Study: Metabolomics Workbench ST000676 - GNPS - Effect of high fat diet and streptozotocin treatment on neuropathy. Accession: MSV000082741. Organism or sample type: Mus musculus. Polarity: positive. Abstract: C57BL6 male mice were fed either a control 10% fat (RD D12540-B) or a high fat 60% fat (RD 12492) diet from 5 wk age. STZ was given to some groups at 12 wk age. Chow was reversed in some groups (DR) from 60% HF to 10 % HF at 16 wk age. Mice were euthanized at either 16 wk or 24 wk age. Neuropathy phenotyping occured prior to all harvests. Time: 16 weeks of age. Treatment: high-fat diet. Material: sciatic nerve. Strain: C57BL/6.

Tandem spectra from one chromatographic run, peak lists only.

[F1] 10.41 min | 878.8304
575.501 5
576.504 29
577.509 69
578.514 100
579.519 94
580.528 63
581.531 36
602.521 18
603.525 56
604.527 86
605.531 61
606.544 10
607.542 6
843.764 4
861.769 28

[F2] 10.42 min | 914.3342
602.514 2
608.850 2
609.864 24
610.871 28
611.876 19
612.883 11
613.888 4
615.538 2
616.543 2
617.544 2
897.753 1
914.320 100

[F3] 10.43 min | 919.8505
88.113 12
613.890 15
614.890 36
615.891 9
919.844 100

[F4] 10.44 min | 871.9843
184.073 100
185.077 10
550.494 6
572.476 10
573.487 37
574.486 40
575.501 53
576.499 23
577.506 5
598.463 4
598.489 6
598.508 5
599.500 24
600.496 8
600.514 10
601.510 17
601.531 12
603.519 9
686.613 7
687.636 8
836.722 5
854.728 35
855.736 11

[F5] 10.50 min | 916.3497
59.063 3
588.502 3
589.517 4
590.521 8
591.526 4
593.539 2
601.516 18
602.518 44
603.528 15
604.538 5
610.869 2
611.876 35
612.881 31
613.892 13
615.532 22
616.535 53
617.544 34
618.548 44
619.555 12
628.531 5
629.543 3
630.552 6
898.794 12
899.792 10
916.336 100

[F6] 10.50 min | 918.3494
603.521 3
612.884 8
613.891 75
614.894 7
918.349 100

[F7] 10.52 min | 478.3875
88.113 100
337.272 23
460.264 4
478.386 73

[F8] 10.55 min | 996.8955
88.113 20
996.886 100

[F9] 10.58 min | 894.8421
59.063 2
88.112 9
184.070 3
549.496 1
550.467 1
551.484 1
551.503 3
552.504 8
577.518 8
578.517 17
579.519 1
621.546 2
623.509 1
711.593 2
777.606 1
834.753 3
835.597 2
835.620 5
891.829 1
894.833 100

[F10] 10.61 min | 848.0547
184.073 16
547.474 21
548.462 10
548.483 20
549.487 51
550.488 50
551.502 24
573.490 16
573.516 5
574.485 47
575.501 100
575.548 4
576.505 60
576.547 5
577.507 15
577.532 12
591.534 4
602.513 9
602.538 12
603.520 5
662.609 7
760.595 10
812.722 4
830.716 6
830.745 10

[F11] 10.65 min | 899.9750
184.072 9
577.522 10
578.520 17
599.502 40
600.505 72
601.519 86
602.522 100
603.530 29
604.539 17
626.518 8
882.761 58
883.772 9

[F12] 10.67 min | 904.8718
265.252 5
576.505 5
577.513 6
578.522 5
579.524 5
601.518 27
602.521 61
603.527 81
604.535 100
605.539 98
606.552 55
607.554 53
630.553 8
631.557 11
869.786 6
887.796 40
901.938 6

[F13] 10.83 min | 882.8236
578.516 5
579.525 14
580.528 22
581.534 20
582.540 14
583.547 7
606.551 4
607.555 11
608.556 18
609.560 12
882.828 100

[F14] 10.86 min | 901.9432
184.073 6
600.503 6
601.517 52
602.522 100
603.533 32
604.536 54
884.776 23

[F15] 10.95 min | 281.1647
149.024 58
150.027 81
151.029 100
205.084 4
206.089 6
207.092 20
281.166 22

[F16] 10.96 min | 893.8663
577.519 23
578.521 40
579.534 6
580.536 11
591.532 53
592.537 100
593.549 49
594.552 89
605.549 42
606.552 86
608.568 5
619.565 24
620.569 53
876.811 5

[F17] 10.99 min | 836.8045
537.520 59
549.484 5
551.500 6
563.535 100
565.549 11
577.519 16
591.578 4
819.777 16
836.795 95

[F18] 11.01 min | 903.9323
601.516 9
602.520 19
603.532 61
604.535 100
605.546 9
606.550 15
886.792 10

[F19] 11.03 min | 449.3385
59.063 54
449.335 100

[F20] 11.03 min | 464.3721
74.098 72
88.110 4
343.021 3
431.074 12
464.367 100

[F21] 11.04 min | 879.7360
577.516 55
578.521 99
579.528 64
580.534 81
604.536 5
605.543 47
606.551 100
862.786 4

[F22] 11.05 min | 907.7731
577.517 15
578.521 23
579.534 5
580.536 9
605.547 82
606.551 100
607.563 54
608.565 69
633.580 15
634.583 30
890.824 7
904.954 6

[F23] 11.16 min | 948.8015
577.515 7
578.518 13
579.526 10
601.520 6
603.532 30
604.536 33
605.539 35
606.548 7
607.548 7
619.555 5
620.571 12
621.570 14
632.567 10
633.572 14
634.581 6
635.586 6
646.587 13
647.592 34
648.593 89
649.598 100
651.531 5
651.612 4
661.593 4
674.614 14
675.618 20
866.659 4
931.753 5
931.841 12
945.863 5

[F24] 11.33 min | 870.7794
184.073 33
571.467 16
573.486 100
575.500 41
597.485 32
599.498 71
685.606 9
853.725 44

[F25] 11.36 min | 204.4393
62.928 5
81.070 4
85.946 14
95.084 13
103.952 16
113.939 7
123.077 7
127.957 47
149.027 12
151.075 17
169.086 21
169.966 100
185.975 4
186.995 44
187.096 17
187.975 5

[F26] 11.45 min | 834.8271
184.070 4
535.545 61
537.483 9
547.481 4
549.489 13
561.477 13
561.499 10
561.561 70
563.504 12
563.578 17
575.503 19
577.510 5
589.526 7
589.594 5
603.547 3
649.514 4
651.565 5
661.599 4
747.490 5
747.523 4
775.525 9
817.794 8
832.022 4
832.180 11
834.820 100

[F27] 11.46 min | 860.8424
184.073 1
533.528 2
559.544 5
561.488 6
561.558 25
563.495 7
563.576 28
573.496 2
575.507 7
577.508 2
578.512 1
587.498 5
587.570 13
589.510 3
589.587 8
601.512 3
675.634 4
843.736 2
843.808 4
860.835 100

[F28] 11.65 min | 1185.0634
575.506 1
577.512 1
601.518 3
603.531 13
605.551 7
629.542 1
631.572 1
883.773 11
885.789 19
887.795 1
887.817 2
906.759 2
911.816 2
1168.036 4
1185.071 100

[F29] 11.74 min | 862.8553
519.515 2
533.528 11
561.560 6
563.503 34
563.576 39
565.516 10
575.503 17
577.518 19
589.517 30
589.590 32
591.533 6
591.605 34
603.530 10
845.751 3
845.831 3
862.855 100

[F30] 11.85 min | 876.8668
575.502 11
576.506 7
577.517 100
578.521 5
579.527 11
602.522 6
603.533 70
605.543 4
859.768 6

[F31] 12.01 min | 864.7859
521.522 1
535.544 3
551.502 1
563.499 2
563.573 2
564.501 2
565.517 10
566.531 1
576.503 1
577.516 11
577.589 1
579.525 1
590.529 2
591.531 12
591.608 9
605.558 1
605.625 1
681.568 1
723.504 1
782.566 8
804.518 1
805.580 1
806.557 1
847.761 1
864.790 100

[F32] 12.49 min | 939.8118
59.062 2
854.728 4
857.747 2
879.739 5
881.755 15
936.763 1
939.804 100
